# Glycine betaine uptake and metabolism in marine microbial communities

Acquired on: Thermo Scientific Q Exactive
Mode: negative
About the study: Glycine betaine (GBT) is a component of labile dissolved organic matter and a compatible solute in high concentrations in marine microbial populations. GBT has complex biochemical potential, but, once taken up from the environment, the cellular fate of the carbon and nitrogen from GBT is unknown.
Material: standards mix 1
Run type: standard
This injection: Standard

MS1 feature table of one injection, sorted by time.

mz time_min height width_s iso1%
239.987 6.18 2.5e5 15 -
193.050 6.19 2.4e5 56 -
239.140 6.19 1.3e5 7 -
114.935 6.21 6.7e5 7 -
117.038 6.21 1.4e5 27 -
76.969 6.22 4.7e5 492 -
214.081 6.22 2.3e5 14 -
80.011 6.22 1.4e5 32 -
72.008 6.24 1.2e5 9 -
116.024 6.24 1.1e5 7 -
239.113 6.25 8.5e4 6 -
91.029 6.27 7.8e5 6 -
120.056 6.27 6.5e5 5 -
60.870 6.27 6.4e5 18 -
130.040 6.27 6.1e5 7 -
105.045 6.27 5.1e5 7 -
133.051 6.27 4.7e5 8 -
163.062 6.27 4.4e5 7 -
148.051 6.27 4.3e5 4 -
131.035 6.27 3.7e5 13 -
186.078 6.27 3.7e5 4 -
147.067 6.27 3.4e5 11 -
177.077 6.27 2.8e5 14 -
144.056 6.27 2.6e5 4 -
175.062 6.27 2.3e5 11 -
122.035 6.27 2.0e5 21 -
61.009 6.27 1.8e5 34 -
123.901 6.27 1.1e5 12 -
138.066 6.29 1.5e5 11 -
114.935 6.32 6.2e5 8 -
227.866 6.32 2.0e5 16 -
114.019 6.33 1.8e5 18 -
114.935 6.41 5.5e5 5 -
78.918 6.41 1.1e5 6 -
336.328 6.43 1.3e5 19 -
138.019 6.43 1.1e5 16 -
117.928 6.44 1.3e5 14 -
89.023 6.44 1.2e5 11 -
87.008 6.44 8.0e4 7 -
117.018 6.46 8.9e4 6 -
61.004 6.47 2.8e5 25 -
63.999 6.49 1.6e5 7 -
92.024 6.50 8.4e5 10 -
121.051 6.50 6.9e5 8 -
239.140 6.52 1.6e5 35 -
112.984 6.54 1.5e5 40 -
120.056 6.55 6.7e5 7 -
171.067 6.55 4.9e5 8 -
130.040 6.55 4.2e5 10 -
118.040 6.55 3.7e5 14 -
61.036 6.55 2.8e5 75 -
144.056 6.55 1.8e5 7 -
145.051 6.57 9.0e5 7 -
82.029 6.57 7.9e5 5 -
105.045 6.57 6.1e5 7 -
131.035 6.57 5.6e5 7 -
123.055 6.57 5.3e5 8 -
81.045 6.57 4.3e5 8 -
150.066 6.57 4.1e5 8 -
114.018 6.57 3.4e5 7 -
173.083 6.57 2.9e5 5 -
113.034 6.57 9.5e4 8 -
336.328 6.57 8.9e4 4 -
190.009 6.58 1.7e5 28 -
112.998 6.58 1.3e5 6 -
279.060 6.61 1.8e5 24 -
168.027 6.61 8.5e4 11 -
157.012 6.61 8.4e4 7 -
150.016 6.63 3.8e5 34 -
61.027 6.63 3.1e5 33 -
227.960 6.64 1.4e5 18 -
61.005 6.66 2.1e5 18 -
60.870 6.69 7.9e5 13 -
87.008 6.71 1.2e5 11 -
124.051 6.72 9.5e4 6 -
132.056 6.74 6.6e5 4 -
120.056 6.74 4.8e5 8 -
145.051 6.74 4.3e5 8 -
105.045 6.74 3.8e5 8 -
134.035 6.74 2.6e5 14 -
129.038 6.77 6.5e5 28 -
150.066 6.77 1.8e5 16 -
60.974 6.78 1.8e5 7 -
95.024 6.80 1.5e5 14 -
297.071 6.80 1.3e5 11 -
213.013 6.80 1.2e5 21 -
157.012 6.80 1.1e5 8 -
163.062 6.81 4.1e5 6 -
92.024 6.81 3.9e5 5 -
136.051 6.81 3.5e5 5 -
133.051 6.81 3.0e5 10 -
148.051 6.81 2.4e5 8 -
110.035 6.81 1.8e5 6 -
336.327 6.84 1.1e5 9 -
114.935 6.86 5.7e5 14 -
115.039 6.86 1.1e5 15 -
87.019 6.86 9.9e4 29 -
73.028 6.87 6.1e5 35 -
168.027 6.90 1.2e5 7 -
72.992 6.90 1.1e5 11 -
100.039 6.92 7.8e4 9 -
213.073 6.95 1.6e5 10 -
60.974 6.95 1.3e5 10 -
216.124 6.95 1.3e5 16 -
238.128 6.96 9.4e4 8 -
278.124 6.98 1.4e5 20 -
147.048 7.02 3.3e5 36 -
104.034 7.02 1.3e5 22 -
227.864 7.04 2.0e5 26 -
107.035 7.05 9.2e5 5 -
61.001 7.05 6.5e5 5 -
132.056 7.05 5.9e5 5 -
157.011 7.05 1.1e5 11 -
61.027 7.07 3.1e5 23 -
172.133 7.12 9.1e4 8 -
154.086 7.13 1.4e5 27 -
96.959 7.16 1.9e5 32 -
231.023 7.16 1.4e5 41 -
239.140 7.16 1.1e5 16 -
98.024 7.18 4.2e5 64 -
138.019 7.18 1.6e5 15 -
87.008 7.18 1.5e5 18 -
89.023 7.18 1.2e5 9 -
136.051 7.19 8.3e5 5 -
163.062 7.19 6.8e5 4 -
81.045 7.19 6.6e5 5 -
121.051 7.19 6.6e5 5 -
150.066 7.19 6.6e5 6 -
105.045 7.19 6.5e5 5 -
82.029 7.19 6.5e5 5 -
134.035 7.19 6.4e5 6 -
111.055 7.19 6.0e5 5 -
123.055 7.19 5.7e5 6 -
148.051 7.19 5.6e5 6 -
61.998 7.19 3.5e5 6 -
99.019 7.19 3.1e5 5 -
60.978 7.19 1.6e5 17 -
168.027 7.19 1.4e5 16 -
114.935 7.22 5.0e5 16 -
60.975 7.22 1.4e5 25 -
60.973 7.22 1.2e5 7 -
61.115 7.25 7.4e5 33 -
60.870 7.25 7.4e5 19 -
63.999 7.25 1.6e5 10 -
228.932 7.25 9.1e4 14 -
74.993 7.28 1.6e5 12 -
311.169 7.28 1.3e5 48 -
122.966 7.28 1.1e5 13 -
228.070 7.28 9.1e4 8 -
227.867 7.30 2.5e5 31 -
227.863 7.31 2.0e5 16 -
96.969 7.33 9.9e4 9 -
208.061 7.36 1.2e5 27 -
172.957 7.37 2.2e5 25 -
141.000 7.37 9.5e4 10 -
239.140 7.37 8.5e4 5 -
60.957 7.43 3.2e5 21 -
194.905 7.43 2.4e5 34 -
213.073 7.43 1.7e5 19 -
89.023 7.43 1.2e5 50 -
117.928 7.48 1.5e5 69 -
138.019 7.48 1.3e5 15 -
132.056 7.49 8.0e5 4 -
91.029 7.49 6.0e5 4 -
120.056 7.49 3.4e5 9 -
68.013 7.49 3.2e5 7 -
136.051 7.49 3.0e5 4 -
150.066 7.49 2.6e5 5 -
124.051 7.49 2.2e5 7 -
61.005 7.49 2.1e5 7 -
81.045 7.49 2.1e5 6 -
163.062 7.49 2.0e5 5 -
100.039 7.49 1.4e5 27 -
72.008 7.51 1.4e5 34 -
115.039 7.51 1.1e5 35 -
560.876 7.53 1.4e5 42 -
111.019 7.54 1.4e5 16 -
162.959 7.54 1.2e5 28 -
60.869 7.56 6.1e5 11 -
130.040 7.57 3.1e5 8 -
112.998 7.57 1.3e5 59 -
112.984 7.57 1.3e5 17 -
80.011 7.60 1.6e5 55 -
114.935 7.65 4.2e5 15 -
111.055 7.66 1.5e5 5 -
239.140 7.66 1.5e5 26 -
135.894 7.68 2.0e5 17 -
61.009 7.68 1.4e5 44 -
87.008 7.68 8.6e4 8 -
155.509 7.69 2.0e5 25 -
125.899 7.69 1.8e5 15 -
60.869 7.71 5.0e5 10 -
227.863 7.71 2.2e5 12 -
88.003 7.71 1.5e5 59 -
174.828 7.71 1.2e5 10 -
136.891 7.72 5.5e5 13 -
312.028 7.74 7.2e5 25 -
348.870 7.74 2.7e5 15 -
132.867 7.74 2.5e5 14 -
210.931 7.74 1.4e5 8 -
